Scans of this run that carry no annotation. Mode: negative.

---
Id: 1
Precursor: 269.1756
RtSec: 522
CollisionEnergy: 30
mz_array: [269.1766, 59.0036]
intensity_array: [999, 316]

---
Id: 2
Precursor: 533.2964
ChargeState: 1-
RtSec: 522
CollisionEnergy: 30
mz_array: [59.0139, 113.0604, 97.0658, 133.0186, 139.1578, 73.0243]
intensity_array: [999, 919, 846, 628, 607, 559]

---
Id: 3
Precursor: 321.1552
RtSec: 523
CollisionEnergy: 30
mz_array: [59.0139, 73.0295, 53.0679, 74.9527, 105.9586, 50.0207]
intensity_array: [999, 338, 293, 263, 262, 258]

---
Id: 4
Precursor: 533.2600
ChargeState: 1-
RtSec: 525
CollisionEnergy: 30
mz_array: [97.0660, 59.0139, 489.4695, 238.9143, 162.9217, 262.8885]
intensity_array: [999, 908, 772, 633, 587, 547]

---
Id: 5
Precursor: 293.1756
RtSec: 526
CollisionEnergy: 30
mz_array: [193.1606, 249.1862, 293.1787, 90.4612, 87.8104, 70.2307, 98.8198]
intensity_array: [999, 629, 576, 314, 302, 300, 276]

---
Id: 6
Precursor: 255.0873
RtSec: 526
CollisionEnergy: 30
mz_array: [255.2323, 255.1967, 255.1603, 255.2600, 255.1237, 255.0871]
intensity_array: [999, 130, 16, 14, 14, 7]

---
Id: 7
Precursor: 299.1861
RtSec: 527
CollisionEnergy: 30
mz_array: [87.0087, 59.0139, 72.9263]
intensity_array: [999, 974, 327]

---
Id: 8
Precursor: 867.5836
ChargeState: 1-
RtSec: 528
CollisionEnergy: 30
mz_array: [304.2363, 280.2371, 279.2328, 303.2328, 305.2382, 793.5447, 281.2408, 306.2504, 150.8882, 278.2206, 286.8317, 141.0334]
intensity_array: [999, 842, 756, 728, 597, 421, 419, 226, 144, 126, 125, 108]

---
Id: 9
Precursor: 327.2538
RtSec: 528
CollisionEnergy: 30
mz_array: [327.2567, 59.0138, 62.0592, 76.9792]
intensity_array: [999, 520, 198, 187]

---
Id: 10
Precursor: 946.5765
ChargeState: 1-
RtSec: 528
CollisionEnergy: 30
mz_array: [141.0166, 587.6810, 456.8548, 148.1591]
intensity_array: [999, 114, 107, 100]

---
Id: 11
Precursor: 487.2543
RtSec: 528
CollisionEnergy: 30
mz_array: [59.0138, 64.7467, 78.9565, 214.3915, 220.4555, 191.1095]
intensity_array: [999, 278, 273, 249, 247, 241]

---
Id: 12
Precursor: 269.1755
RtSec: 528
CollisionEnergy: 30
mz_array: [269.1768, 121.5300]
intensity_array: [999, 477]

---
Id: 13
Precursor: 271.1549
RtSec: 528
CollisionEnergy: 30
mz_array: [87.0091, 213.1513, 183.1031, 227.1276, 59.0141, 185.0832, 57.0834, 271.1547, 76.9819]
intensity_array: [999, 670, 607, 597, 537, 529, 515, 512, 503]

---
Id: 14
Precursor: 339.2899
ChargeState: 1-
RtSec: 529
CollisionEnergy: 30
mz_array: [339.2910, 295.2300]
intensity_array: [999, 73]

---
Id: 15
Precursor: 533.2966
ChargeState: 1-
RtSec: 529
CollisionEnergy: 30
mz_array: [59.0138, 113.0613, 64.0448, 103.1044, 470.8864]
intensity_array: [999, 666, 642, 523, 505]

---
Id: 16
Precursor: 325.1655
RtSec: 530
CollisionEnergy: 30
mz_array: [281.2122, 116.8373]
intensity_array: [999, 704]

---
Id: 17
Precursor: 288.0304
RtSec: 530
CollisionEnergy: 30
mz_array: [59.0138, 227.9735, 203.9725, 185.9639, 106.1064]
intensity_array: [999, 155, 130, 30, 24]

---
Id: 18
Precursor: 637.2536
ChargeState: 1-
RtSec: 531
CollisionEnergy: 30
mz_array: [561.1995, 577.2294, 493.1415, 562.2092, 125.8940, 607.2047, 318.7780]
intensity_array: [999, 675, 627, 174, 138, 132, 124]

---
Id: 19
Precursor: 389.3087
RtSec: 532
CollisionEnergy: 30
mz_array: [59.0138, 220.0082, 57.9917, 264.7161]
intensity_array: [999, 74, 74, 63]

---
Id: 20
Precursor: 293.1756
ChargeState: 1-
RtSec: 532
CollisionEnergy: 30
mz_array: [193.1603, 293.1775, 249.1848, 121.8844, 59.0135]
intensity_array: [999, 636, 359, 282, 273]

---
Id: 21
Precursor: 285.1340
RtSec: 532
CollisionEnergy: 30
mz_array: [59.0139]
intensity_array: [999]

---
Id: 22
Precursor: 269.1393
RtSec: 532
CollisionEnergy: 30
mz_array: [56.9668]
intensity_array: [999]

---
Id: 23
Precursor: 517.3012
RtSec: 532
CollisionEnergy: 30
mz_array: [59.0138, 252.2323, 286.8046, 268.1866, 68.8865]
intensity_array: [999, 429, 410, 365, 356]

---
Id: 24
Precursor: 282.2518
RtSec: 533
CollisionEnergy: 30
mz_array: [282.2520, 197.8327, 226.2025, 236.8674, 58.0195, 81.1157]
intensity_array: [999, 89, 87, 75, 75, 69]

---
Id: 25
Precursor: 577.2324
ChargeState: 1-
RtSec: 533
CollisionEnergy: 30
mz_array: [561.2016, 493.1377, 577.2351, 562.2032, 154.9694, 300.9991, 113.0615, 219.0521, 132.1130]
intensity_array: [999, 719, 373, 138, 90, 81, 78, 78, 73]

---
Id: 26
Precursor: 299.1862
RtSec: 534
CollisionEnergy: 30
mz_array: [299.1884, 57.0348, 266.1478]
intensity_array: [999, 323, 245]

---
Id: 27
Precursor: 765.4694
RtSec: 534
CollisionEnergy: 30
mz_array: [279.2324, 277.2179, 280.2358, 278.2227, 301.2189, 303.2353, 765.4785, 275.2008, 281.2488, 200.8244, 109.9946]
intensity_array: [999, 904, 551, 550, 480, 472, 422, 411, 300, 203, 189]

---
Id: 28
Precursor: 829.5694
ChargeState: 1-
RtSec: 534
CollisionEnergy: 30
mz_array: [304.2376, 303.2323, 305.2404, 241.2189, 242.2223, 824.6417]
intensity_array: [999, 798, 724, 599, 479, 349]

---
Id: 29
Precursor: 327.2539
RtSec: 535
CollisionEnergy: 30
mz_array: [327.2569, 59.0140, 113.0612, 142.8992, 198.7681, 124.0140, 173.0926]
intensity_array: [999, 421, 188, 183, 162, 158, 156]

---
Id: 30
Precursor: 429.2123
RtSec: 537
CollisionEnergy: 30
mz_array: [59.0138, 64.6117, 81.8871, 396.1972, 197.4816]
intensity_array: [999, 248, 241, 234, 230]

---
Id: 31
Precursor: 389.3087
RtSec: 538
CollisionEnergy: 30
mz_array: [59.0139, 87.0086, 140.9362, 277.0913]
intensity_array: [999, 65, 58, 53]

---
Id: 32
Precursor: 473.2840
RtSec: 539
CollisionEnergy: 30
mz_array: [473.2827, 59.0138, 87.0087, 320.4977, 63.7260, 63.4208, 65.1001]
intensity_array: [999, 576, 129, 68, 63, 61, 59]

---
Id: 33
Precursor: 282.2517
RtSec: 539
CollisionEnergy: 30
mz_array: [282.2515, 83.0501, 99.0454, 132.0471]
intensity_array: [999, 75, 63, 62]

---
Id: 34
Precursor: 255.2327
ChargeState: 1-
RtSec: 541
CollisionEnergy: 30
mz_array: [255.2323, 87.0086]
intensity_array: [999, 6]

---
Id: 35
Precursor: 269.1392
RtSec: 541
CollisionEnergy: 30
mz_array: [59.0143]
intensity_array: [999]

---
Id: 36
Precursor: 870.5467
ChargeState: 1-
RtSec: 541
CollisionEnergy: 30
mz_array: [141.0166, 102.3615, 158.5337, 109.6903, 123.8569]
intensity_array: [999, 134, 134, 133, 132]

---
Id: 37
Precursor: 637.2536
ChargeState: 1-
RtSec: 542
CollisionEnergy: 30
mz_array: [561.1989, 577.2325, 493.1395, 178.8814, 538.3168]
intensity_array: [999, 732, 607, 202, 182]

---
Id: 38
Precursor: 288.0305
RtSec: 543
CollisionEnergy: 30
mz_array: [59.0138, 227.9731, 203.9725, 228.9825, 185.9624, 105.0036]
intensity_array: [999, 142, 100, 41, 30, 21]

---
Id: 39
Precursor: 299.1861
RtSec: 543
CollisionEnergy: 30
mz_array: [299.1886, 59.0137, 87.0086, 217.0034]
intensity_array: [999, 600, 594, 314]

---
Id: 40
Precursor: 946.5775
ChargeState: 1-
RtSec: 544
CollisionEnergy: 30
mz_array: [141.0165, 256.3959, 409.7921, 99.7560, 102.9788]
intensity_array: [999, 121, 118, 113, 109]

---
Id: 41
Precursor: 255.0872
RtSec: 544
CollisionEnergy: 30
mz_array: [255.0888, 78.0959]
intensity_array: [999, 978]

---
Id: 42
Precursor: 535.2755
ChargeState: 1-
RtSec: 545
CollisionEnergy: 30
mz_array: [59.0138, 151.1772, 146.1587, 252.0221, 66.0982]
intensity_array: [999, 445, 438, 420, 399]

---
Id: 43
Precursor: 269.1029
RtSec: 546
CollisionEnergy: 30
mz_array: [269.2495, 269.2127, 269.1776, 268.2372]
intensity_array: [999, 899, 162, 109]

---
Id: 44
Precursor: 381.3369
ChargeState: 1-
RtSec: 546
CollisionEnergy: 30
mz_array: [381.3335, 56.8507, 323.1925, 70.5333]
intensity_array: [999, 144, 137, 114]

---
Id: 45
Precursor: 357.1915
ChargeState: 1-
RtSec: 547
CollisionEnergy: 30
mz_array: [59.0139, 87.0086, 357.1889, 143.0716, 178.7897, 247.1319, 87.8625, 136.8535, 104.9239, 104.9136, 79.0933]
intensity_array: [999, 799, 562, 516, 332, 319, 300, 300, 298, 297, 264]

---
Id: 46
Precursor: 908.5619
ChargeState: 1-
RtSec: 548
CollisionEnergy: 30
mz_array: [141.0168, 107.1239, 277.2209, 165.1047, 427.7721]
intensity_array: [999, 78, 71, 64, 58]

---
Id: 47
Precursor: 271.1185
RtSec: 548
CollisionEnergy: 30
mz_array: [271.1205, 87.0089, 59.0136, 213.1496, 97.0660, 57.0347, 104.9909]
intensity_array: [999, 473, 377, 285, 260, 256, 209]

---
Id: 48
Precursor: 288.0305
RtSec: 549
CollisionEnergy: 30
mz_array: [59.0138, 227.9736, 203.9729, 185.9631, 228.9808, 201.0671]
intensity_array: [999, 166, 128, 56, 50, 22]

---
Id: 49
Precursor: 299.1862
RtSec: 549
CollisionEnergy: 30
mz_array: [299.1886, 59.0139, 87.0088, 189.8941]
intensity_array: [999, 803, 409, 312]

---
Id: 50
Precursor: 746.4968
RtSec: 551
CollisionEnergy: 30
mz_array: [253.2172, 255.2347, 746.5014, 267.2336, 698.9393, 223.1226, 197.1249, 367.3044]
intensity_array: [999, 288, 287, 126, 113, 104, 100, 88]

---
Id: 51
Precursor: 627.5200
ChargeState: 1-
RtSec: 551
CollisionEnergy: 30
mz_array: [594.2421, 612.7098, 402.4113, 308.7173, 549.7776, 191.1883, 618.0093, 183.7757, 286.0731, 258.8392, 178.0732, 233.0816, 544.3023, 539.1808, 238.1573, 526.5914, 417.7320, 270.2014]
intensity_array: [999, 961, 918, 913, 911, 896, 836, 821, 816, 812, 798, 794, 790, 781, 778, 778, 773, 760]

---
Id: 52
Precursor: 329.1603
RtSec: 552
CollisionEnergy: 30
mz_array: [59.0139, 329.1630, 87.0085, 143.0710, 248.2219]
intensity_array: [999, 554, 310, 263, 170]

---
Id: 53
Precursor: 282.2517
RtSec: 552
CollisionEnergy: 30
mz_array: [282.2518, 73.8806, 266.8841, 176.1200, 57.0726, 167.9033]
intensity_array: [999, 63, 62, 60, 60, 59]

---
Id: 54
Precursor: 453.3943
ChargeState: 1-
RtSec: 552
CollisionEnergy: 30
mz_array: [59.0138, 411.3841, 453.3977, 393.3748, 240.0271]
intensity_array: [999, 757, 571, 174, 39]

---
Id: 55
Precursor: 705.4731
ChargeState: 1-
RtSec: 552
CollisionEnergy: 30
mz_array: [308.7263, 591.3912, 100.6430, 126.9946]
intensity_array: [999, 994, 981, 937]

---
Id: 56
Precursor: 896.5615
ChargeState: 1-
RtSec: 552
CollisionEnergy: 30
mz_array: [141.0168, 363.9424, 301.9008, 106.9599, 822.7058, 233.9541, 706.6125]
intensity_array: [999, 84, 74, 72, 71, 66, 64]

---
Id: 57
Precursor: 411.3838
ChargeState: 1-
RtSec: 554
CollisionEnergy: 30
mz_array: [365.3820, 59.0137, 120.8636, 50.0293]
intensity_array: [999, 981, 943, 801]

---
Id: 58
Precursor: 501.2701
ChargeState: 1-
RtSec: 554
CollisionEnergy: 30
mz_array: [59.0139, 96.4628, 87.0090, 76.8062, 97.0661, 127.5254, 179.4093]
intensity_array: [999, 325, 318, 302, 298, 295, 278]

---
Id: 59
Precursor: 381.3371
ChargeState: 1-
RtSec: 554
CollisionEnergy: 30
mz_array: [121.0299, 81.0384, 84.1789, 60.6904, 57.6883, 110.2208]
intensity_array: [999, 990, 974, 970, 955, 856]

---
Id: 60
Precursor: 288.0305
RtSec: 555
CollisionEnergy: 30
mz_array: [59.0138, 227.9732, 203.9732, 228.9803, 185.9624, 175.0843, 111.0111]
intensity_array: [999, 198, 141, 43, 33, 25, 22]

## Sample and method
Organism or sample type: Caenorhabditis elegans
Mass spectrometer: Thermo Orbitrap ID-X Tribrid
Study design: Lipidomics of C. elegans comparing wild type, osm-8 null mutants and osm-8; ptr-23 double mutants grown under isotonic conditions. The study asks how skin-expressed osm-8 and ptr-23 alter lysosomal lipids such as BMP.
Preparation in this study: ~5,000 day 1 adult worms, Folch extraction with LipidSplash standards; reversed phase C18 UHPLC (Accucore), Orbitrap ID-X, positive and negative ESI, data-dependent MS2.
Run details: material: whole worms (day 1 adults); method: negative mode lipidomics, C18; time: day 1 adult; medium: NGM plates with OP50, 51 mM NaCl; genotype: wild type
Study: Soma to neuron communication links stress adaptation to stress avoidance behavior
